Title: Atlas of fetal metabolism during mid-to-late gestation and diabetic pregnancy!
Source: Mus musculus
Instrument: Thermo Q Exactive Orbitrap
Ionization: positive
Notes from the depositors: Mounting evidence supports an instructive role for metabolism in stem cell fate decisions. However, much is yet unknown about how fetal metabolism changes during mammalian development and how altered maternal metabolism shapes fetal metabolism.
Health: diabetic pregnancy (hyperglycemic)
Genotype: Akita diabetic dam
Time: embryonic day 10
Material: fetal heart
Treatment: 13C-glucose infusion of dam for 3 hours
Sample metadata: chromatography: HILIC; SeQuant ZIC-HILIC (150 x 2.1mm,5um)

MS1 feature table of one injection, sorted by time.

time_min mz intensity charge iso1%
14.98 236.8978 5.2e3 - -
14.98 337.9403 5.2e3 - -
14.98 219.9892 4.3e3 - -
15.04 273.9600 3.9e4 - -
15.04 96.9578 2.2e4 - -
15.04 212.1744 2.2e4 - -
15.04 209.0690 2.0e4 - -
15.04 374.9033 2.0e4 - -
15.04 418.8931 1.7e4 1 29
15.04 261.9462 1.2e4 - -
15.04 356.0059 1.1e4 - -
15.04 223.9544 7.2e3 - -
15.04 220.9254 6.6e3 - -
15.04 438.8406 6.4e3 - -
15.04 452.8809 6.4e3 - -
15.04 196.1259 5.0e3 - -
15.04 207.1246 4.7e3 - -
15.04 185.1540 4.3e3 - -
15.04 113.0714 3.8e3 - -
15.04 220.1776 3.7e3 - -
15.04 118.0507 3.7e3 - -
15.10 178.9031 1.1e4 - -
15.10 124.0041 7.1e3 - -
15.10 299.9562 4.4e3 - -
15.10 536.8636 4.4e3 - -
15.10 144.0431 4.3e3 - -
15.10 119.0859 4.0e3 - -
15.16 120.0239 9.4e3 - -
15.21 120.9726 6.8e4 1 12
15.21 203.9559 6.2e4 - -
15.21 136.9500 3.4e4 - -
15.21 260.9123 1.2e4 - -
15.21 220.9196 9.3e3 - -
15.21 126.0528 8.9e3 - -
15.21 140.9592 7.9e3 - -
15.21 142.0266 7.6e3 - -
15.21 136.9464 7.4e3 - -
15.21 219.9296 5.8e3 - -
15.21 284.9274 5.4e3 - -
15.21 222.9212 5.3e3 - -
15.21 380.0211 5.1e3 - -
15.27 143.0397 1.0e5 - -
15.27 250.0509 4.2e4 - -
15.27 296.9261 2.6e4 - -
15.27 218.8956 2.5e4 - -
15.27 340.9156 1.9e4 - -
15.27 422.8653 1.3e4 - -
15.27 199.9965 1.2e4 - -
15.27 215.9736 1.1e4 - -
15.27 202.0687 7.9e3 - -
15.27 180.9396 7.1e3 - -
15.27 344.8926 6.9e3 - -
15.27 395.9986 6.1e3 - -
15.27 239.0142 5.2e3 - -
15.27 238.8986 5.1e3 - -
15.27 272.0330 4.8e3 - -
15.27 100.0398 4.2e3 - -
15.33 162.9292 7.9e4 - -
15.33 284.8671 1.4e4 - -
15.33 146.9257 1.0e4 - -
15.33 242.9101 9.5e3 - -
15.33 378.8742 8.7e3 - -
15.33 306.9283 8.2e3 - -
15.33 161.9989 7.7e3 - -
15.33 222.9463 6.2e3 - -
15.33 326.8835 5.6e3 - -
15.33 178.9688 4.7e3 - -
15.33 165.1136 4.5e3 - -
15.33 180.9043 4.5e3 - -
15.33 150.0267 4.0e3 - -
15.38 256.0589 4.3e4 - -
15.38 142.9482 3.7e4 - -
15.38 219.9830 3.0e4 - -
15.38 195.9829 2.3e4 - -
15.38 166.9750 1.7e4 - -
15.38 162.0707 1.3e4 - -
15.38 196.9671 9.3e3 - -
15.38 160.9015 8.7e3 - -
15.38 198.9620 7.2e3 - -
15.38 240.9188 7.0e3 - -
15.38 142.9387 5.3e3 - -
15.38 156.9456 4.4e3 - -
15.38 305.9352 3.8e3 - -
15.44 296.0514 2.2e4 - -
15.44 362.8975 1.8e4 - -
15.44 406.8875 1.8e4 - -
15.44 266.9147 1.3e4 - -
15.44 524.8575 7.9e3 - -
15.44 215.0765 7.8e3 - -
15.44 384.9052 7.4e3 - -
15.44 343.8951 5.9e3 - -
15.44 188.0920 4.7e3 - -
15.50 202.9218 1.6e5 - -
15.50 186.9442 1.4e5 1 11
15.50 164.9302 3.2e4 - -
15.50 212.1276 2.9e4 - -
15.50 218.9488 2.9e4 - -
15.50 262.9381 1.1e4 - -
15.50 280.9113 1.0e4 - -
15.50 264.9335 6.9e3 - -
15.50 228.9100 6.7e3 - -
15.50 490.8701 6.4e3 - -
15.50 324.8599 6.4e3 - -
15.50 462.8577 6.2e3 - -
15.50 384.8797 6.2e3 - -
15.50 102.0134 5.0e3 - -
15.50 75.1005 4.9e3 - -
15.50 118.1002 4.5e3 - -
15.56 268.8933 1.0e5 - -
15.56 226.9365 9.7e4 1 12
15.56 292.9082 7.7e4 1 15
15.56 140.9715 5.6e4 - -
15.56 362.0231 1.9e4 - -
15.56 340.0412 1.6e4 - -
15.56 186.9121 1.6e4 - -
15.56 328.9099 1.2e4 - -
15.56 284.9197 9.4e3 - -
15.56 424.0235 8.8e3 - -
15.56 528.8297 7.7e3 - -
15.56 145.0189 7.1e3 - -
15.56 290.9106 5.6e3 - -
15.56 512.8526 5.1e3 - -
15.56 187.1329 4.2e3 - -
15.61 308.8859 5.7e4 - -
15.61 358.8800 5.5e4 - -
15.61 484.8954 5.4e4 - -
15.61 374.8573 4.5e4 - -
15.61 206.9435 4.1e4 - -
15.61 398.8727 3.9e4 - -
15.61 464.8446 3.6e4 - -
15.61 180.9640 2.9e4 - -
15.61 414.8499 2.7e4 - -
15.61 250.9331 2.7e4 - -
15.61 530.8139 2.6e4 - -
15.61 546.7925 1.8e4 - -
15.61 226.9044 1.7e4 - -
15.61 480.8210 1.6e4 - -
15.61 402.0158 1.5e4 - -
15.61 213.0942 1.5e4 - -
15.61 286.9283 1.5e4 - -
15.61 352.8757 1.3e4 - -
15.61 440.8274 1.1e4 - -
15.61 266.8971 1.1e4 - -
15.61 418.8457 8.5e3 - -
15.61 306.9017 8.1e3 - -
15.67 312.9073 3.0e4 - -
15.67 378.8793 2.2e4 - -
15.67 444.8511 1.8e4 - -
15.67 356.8972 1.6e4 - -
15.67 570.8103 1.5e4 - -
15.67 141.0911 9.3e3 - -
15.67 440.8777 8.4e3 - -
15.67 550.8128 8.2e3 - -
15.67 484.8425 7.9e3 - -
15.67 288.1956 5.9e3 - -
15.73 159.1493 1.6e4 - -
15.73 115.1233 7.3e3 - -
15.73 136.0758 6.6e3 - -
15.78 74.0972 1.0e5 - -
15.78 579.8653 3.5e4 - -
15.78 612.8382 3.2e4 - -
15.78 72.0815 2.5e4 - -
15.78 528.8559 2.1e4 - -
15.78 686.3307 1.8e4 - -
15.78 539.8464 1.5e4 - -
15.78 644.3402 1.1e4 - -
15.84 758.8211 1.1e5 1 17
15.84 674.8387 1.1e5 1 11
15.84 685.8296 8.4e4 - -
15.84 727.8207 8.4e4 - -
15.84 643.8386 7.2e4 - -
15.84 926.7860 7.1e4 1 22
15.84 601.8473 6.4e4 - -
15.84 937.7764 6.4e4 - -
15.84 895.7862 6.3e4 1 25
15.84 789.8212 5.5e4 - -
15.84 105.0426 5.1e4 - -
15.84 979.7685 4.1e4 - -
15.84 696.8203 3.9e4 - -
15.84 559.8562 3.8e4 - -
15.84 864.7849 3.7e4 - -
15.84 780.8024 3.4e4 - -
15.84 873.8043 3.3e4 - -
15.84 948.7665 3.1e4 - -
15.84 717.3311 2.8e4 2 99
15.84 759.3221 2.6e4 2 70
15.84 665.8193 2.5e4 - -
15.84 843.3056 2.3e4 2 69
15.84 927.2864 2.2e4 2 68
15.84 917.7666 2.2e4 - -
15.84 675.3400 2.1e4 2 54
15.84 749.8022 2.1e4 - -
15.84 718.8025 2.1e4 - -
15.84 770.3129 2.0e4 2 67
15.84 957.7863 2.0e4 - -
15.84 537.8741 1.9e4 - -
15.84 938.2772 1.8e4 - -
15.84 885.2960 1.8e4 2 140
15.84 833.7848 1.7e4 - -
15.84 790.3223 1.6e4 - -
15.84 634.8208 1.5e4 - -
15.84 591.3576 1.2e4 - -
15.84 802.7824 1.2e4 - -
15.84 832.3134 1.1e4 - -
15.84 823.2946 1.1e4 2 109
15.90 800.8122 2.1e5 1 13
15.90 884.7948 1.6e5 1 16
15.90 968.7775 1.1e5 1 18
15.90 738.8117 1.1e5 1 14
15.90 842.8036 1.0e5 1 15
15.90 822.7943 8.9e4 1 13
15.90 663.8476 8.8e4 1 14
15.90 705.8388 8.8e4 1 14
15.90 621.8566 7.9e4 - -
15.90 906.7764 7.8e4 1 12
15.90 769.8119 7.6e4 1 18
15.90 811.8033 7.3e4 - -
15.90 853.7941 7.2e4 1 12
15.90 614.8116 6.5e4 - -
15.90 747.8299 6.2e4 - -
15.90 168.9382 5.7e4 - -
15.90 831.8128 4.3e4 - -
15.90 128.9470 3.9e4 - -
15.90 915.7957 3.5e4 - -
15.90 782.7769 3.2e4 - -
15.90 168.9238 3.1e4 - -
15.90 706.3401 2.6e4 2 49
15.90 128.9425 2.5e4 - -
15.90 812.3045 2.3e4 - -
15.90 728.3219 2.1e4 - -
15.90 896.2871 2.0e4 2 78
15.90 804.7579 2.0e4 - -
15.90 959.7585 1.9e4 - -
15.90 980.2679 1.5e4 - -
15.90 664.3490 1.5e4 2 86
15.95 610.8656 2.4e5 1 9
15.95 570.8472 2.3e5 1 9
15.95 446.8463 2.0e5 - -
15.95 442.9009 2.0e5 1 10
15.95 654.8294 1.9e5 1 8
15.95 694.8479 1.8e5 1 12
15.95 128.9696 1.7e5 - -
15.95 128.9586 1.2e5 - -
15.95 128.9357 1.1e5 - -
15.95 105.0428 1.1e5 - -
15.95 676.8111 1.0e5 - -
15.95 778.8301 9.7e4 - -
15.95 508.8470 9.6e4 - -
15.95 128.9157 9.5e4 - -
15.95 128.9578 9.0e4 - -
15.95 358.8930 9.0e4 - -
15.95 592.8290 8.5e4 - -
15.95 128.9390 8.0e4 - -
15.95 552.8107 7.8e4 - -
15.95 590.8564 7.2e4 - -
15.95 168.9698 6.8e4 - -
15.95 486.8390 6.4e4 - -
15.95 698.7939 6.4e4 - -
15.95 530.8297 5.9e4 - -
15.95 168.9537 5.8e4 - -
15.95 636.7938 5.0e4 - -
15.95 169.0044 4.8e4 - -
15.95 862.8135 4.5e4 - -
15.95 168.9196 4.4e4 - -
15.95 760.7940 4.2e4 - -
15.95 186.9567 3.7e4 - -
15.95 168.8872 3.6e4 - -
15.95 104.0087 3.5e4 - -
15.95 946.7957 3.5e4 - -
15.95 128.9616 3.3e4 - -
15.95 990.7587 3.0e4 - -
15.95 801.3134 2.9e4 2 96
15.95 234.9569 2.9e4 - -
15.95 128.9452 2.8e4 - -
15.95 707.8111 2.6e4 - -
15.95 623.8283 2.5e4 - -
15.95 211.9518 2.5e4 - -
15.95 212.0329 2.5e4 - -
15.95 168.9358 2.3e4 - -
15.95 517.8650 2.2e4 - -
15.95 875.7754 2.1e4 - -
15.95 592.8023 1.5e4 - -
15.95 209.9726 1.5e4 - -
15.95 190.9540 1.5e4 - -
15.95 70.3159 1.4e4 - -
15.95 748.3309 1.4e4 - -
15.95 82.0270 1.3e4 - -
15.95 79.6472 1.3e4 - -
15.95 949.2677 9.8e3 - -
15.95 234.8813 9.5e3 - -
15.95 220.1822 9.1e3 - -
15.95 72.7583 8.7e3 - -
15.95 392.2874 7.6e3 - -
16.01 208.9386 1.5e5 - -
16.01 89.1079 1.1e5 - -
16.01 147.9981 9.0e4 - -
16.01 777.7996 3.0e4 - -
16.01 928.7580 2.9e4 - -
16.01 945.7629 2.5e4 - -
16.01 720.7757 2.3e4 - -
16.01 228.9511 2.2e4 - -
16.01 398.8851 2.0e4 - -
16.01 658.7742 2.0e4 - -
16.01 830.7800 1.9e4 - -
16.01 184.9614 1.8e4 - -
16.01 976.7630 1.5e4 - -
16.01 633.3488 1.4e4 - -
16.01 122.0603 1.0e4 - -
16.07 128.9374 1.4e5 - -
16.07 128.9922 9.6e4 - -
16.07 724.8173 5.7e4 - -
16.07 766.8074 4.4e4 - -
16.07 808.7993 4.0e4 - -
16.07 850.7903 3.5e4 - -
16.07 892.7810 3.5e4 - -
16.07 819.7894 3.3e4 - -
16.07 861.7800 3.0e4 - -
16.07 640.8344 3.0e4 - -
16.07 682.8253 2.9e4 - -
16.07 934.7737 2.9e4 - -
16.07 693.8165 2.8e4 - -
16.07 629.8432 2.8e4 - -
16.07 713.8256 2.8e4 - -
16.07 735.8077 2.5e4 - -
16.07 755.8169 2.3e4 - -
16.07 142.0057 2.2e4 - -
16.07 903.7725 2.0e4 - -
16.07 651.8247 1.9e4 - -
16.07 261.1210 1.8e4 - -
16.07 866.7599 1.3e4 - -
16.12 396.8745 2.0e5 - -
16.12 542.8573 1.6e5 1 7
16.12 356.8558 1.6e5 - -
16.12 374.8924 1.2e5 - -
16.12 268.9022 1.1e5 - -
16.12 648.8214 1.0e5 - -
16.12 564.8393 9.8e4 - -
16.12 480.8568 8.8e4 - -
16.12 396.8484 8.7e4 - -
16.12 418.8565 8.2e4 - -
16.12 732.8035 7.7e4 - -
16.12 502.8389 7.0e4 - -
16.12 458.8746 6.4e4 - -
16.12 626.8394 6.0e4 - -
16.12 816.7860 5.6e4 - -
16.12 670.8034 5.4e4 - -
16.12 710.8212 5.1e4 - -
16.12 462.8203 5.0e4 - -
16.12 586.8211 4.9e4 - -
16.12 440.8387 4.9e4 - -
16.12 900.7684 4.7e4 - -
16.12 524.8209 3.7e4 - -
16.12 144.9206 3.6e4 - -
16.12 692.7854 3.5e4 - -
16.12 794.8039 3.3e4 - -
16.12 754.7856 3.3e4 - -
16.12 630.7866 2.8e4 - -
16.12 292.8820 2.7e4 - -
16.12 568.7846 2.2e4 - -
16.12 608.8022 2.1e4 - -
16.12 656.8076 2.1e4 - -
16.12 336.8718 2.1e4 - -
16.12 144.9188 1.6e4 - -
16.12 824.7695 1.4e4 - -
16.12 645.8121 1.2e4 - -
16.12 228.0066 1.0e4 - -
16.18 290.9100 2.1e5 - -
16.18 580.8130 5.5e4 - -
16.18 664.7955 5.4e4 - -
16.18 748.7775 5.3e4 - -
16.18 686.7771 3.9e4 - -
16.18 832.7602 3.9e4 - -
16.18 726.7946 3.2e4 - -
16.18 642.8132 3.0e4 - -
16.18 478.7943 3.0e4 - -
16.18 916.7425 2.6e4 - -
16.18 714.7691 2.3e4 - -
16.18 770.7586 2.0e4 - -
16.18 230.9080 1.8e4 - -
16.18 272.0328 1.6e4 - -
16.18 624.7762 1.5e4 - -
16.18 280.9443 1.0e4 - -
16.24 328.8659 2.1e5 - -
16.24 306.8580 1.6e5 - -
16.24 350.8478 1.3e5 - -
16.24 244.8837 1.2e5 - -
16.24 558.8311 9.5e4 - -
16.24 412.8482 9.2e4 - -
16.24 372.8297 6.6e4 - -
16.24 268.8636 6.4e4 - -
16.24 144.9477 5.7e4 - -
16.24 390.8663 5.5e4 - -
16.24 496.8307 4.7e4 - -
16.24 680.7690 4.1e4 - -
16.24 412.8226 4.1e4 - -
16.24 434.8304 4.0e4 - -
16.24 474.8486 3.9e4 - -
16.24 518.8123 3.6e4 - -
16.24 764.7514 3.5e4 - -
16.24 456.8127 3.3e4 - -
